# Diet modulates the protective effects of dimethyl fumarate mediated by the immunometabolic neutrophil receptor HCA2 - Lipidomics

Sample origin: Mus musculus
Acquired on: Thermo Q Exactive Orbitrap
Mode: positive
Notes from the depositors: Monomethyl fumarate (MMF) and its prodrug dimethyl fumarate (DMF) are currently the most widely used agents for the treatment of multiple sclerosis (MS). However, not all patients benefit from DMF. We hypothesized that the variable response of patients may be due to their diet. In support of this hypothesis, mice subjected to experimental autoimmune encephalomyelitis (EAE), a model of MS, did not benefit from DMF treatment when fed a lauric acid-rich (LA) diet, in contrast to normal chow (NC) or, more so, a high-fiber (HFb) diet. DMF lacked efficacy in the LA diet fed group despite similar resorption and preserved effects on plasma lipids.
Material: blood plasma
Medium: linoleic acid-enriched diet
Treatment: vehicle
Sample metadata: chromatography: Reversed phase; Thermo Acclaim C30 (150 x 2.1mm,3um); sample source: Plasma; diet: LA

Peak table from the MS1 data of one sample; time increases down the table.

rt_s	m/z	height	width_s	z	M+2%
302	783.096	2.5e5	52	-	-
302	765.485	2.5e5	21	-	-
302	871.348	2.5e5	18	-	-
302	1034.659	2.4e5	60	-	-
302	858.554	2.4e5	61	-	-
302	915.577	2.4e5	33	-	-
302	941.349	2.3e5	39	2	-
302	836.535	2.3e5	48	-	-
302	783.297	2.3e5	34	-	-
303	511.281	1.5e6	13	1	-
303	1187.687	1.1e6	7	1	-
303	579.269	7.9e5	13	1	-
303	1023.653	3.4e5	41	-	-
303	924.594	3.3e5	71	-	-
303	791.900	3.0e5	19	-	-
303	774.491	3.0e5	17	-	-
303	919.580	2.9e5	33	-	-
303	1057.426	2.5e5	55	-	-
303	984.630	2.4e5	49	-	-
303	937.591	2.4e5	25	-	-
306	647.256	6.7e5	13	1	-
306	715.243	2.3e5	13	-	-
312	633.496	2.0e6	10	1	-
312	621.496	1.2e6	12	1	-
312	665.522	6.6e5	10	1	-
312	1002.143	6.0e5	51	-	-
312	655.478	5.9e5	10	-	-
312	980.381	5.8e5	47	-	-
312	674.475	5.3e5	12	1	-
312	1013.400	5.2e5	44	-	-
312	1024.156	4.6e5	51	-	-
312	643.479	3.9e5	10	1	-
312	1046.169	3.8e5	41	-	-
312	897.565	3.7e5	34	-	-
312	1035.162	3.6e5	42	-	-
312	919.330	3.0e5	36	-	-
312	871.550	2.9e5	35	-	-
312	1057.175	2.9e5	46	2	-
312	886.561	2.7e5	32	-	-
312	1116.711	2.6e5	42	-	-
